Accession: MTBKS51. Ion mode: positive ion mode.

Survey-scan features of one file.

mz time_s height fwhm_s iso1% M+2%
380.332 947 8.4e1 12 - -
443.343 947 6.9e1 28 - -
422.374 947 6.4e1 9 - -
658.638 947 5.4e1 6 - -
629.519 947 5.4e1 3 - -
619.608 947 5.3e1 5 - -
448.382 947 5.1e1 18 - -
514.442 947 4.7e1 4 - -
707.497 947 4.4e1 5 - -
407.344 947 4.3e1 4 - -
636.636 947 8.5e1 5 - -
557.464 947 8.2e1 9 - -
561.515 947 8.1e1 6 - -
670.602 947 6.4e1 4 - -
559.501 947 5.9e1 5 - -
434.383 947 3.5e1 4 - -
341.935 947 3.3e1 4 - -
465.405 948 9.6e1 12 - -
596.613 948 8.8e1 12 - -
616.486 948 7.5e1 4 - -
662.659 948 7.0e1 14 58 -
603.568 948 6.9e1 9 - -
499.407 948 5.9e1 13 - -
145.958 948 4.7e1 26 - -
158.966 948 4.5e1 11 - -
682.601 948 3.1e1 2 - -
512.522 948 1.0e2 45 - -
646.628 948 9.7e1 6 - -
519.470 948 9.5e1 29 - -
357.266 948 8.3e1 6 - -
616.576 948 7.8e1 5 - -
475.408 948 7.0e1 9 - -
513.426 948 6.3e1 3 - -
684.627 948 5.7e1 7 - -
397.342 948 5.5e1 9 - -
273.172 948 5.2e1 21 - -
609.622 948 4.7e1 6 - -
541.560 948 4.5e1 4 - -
688.676 948 4.3e1 5 - -
412.393 948 4.3e1 8 - -
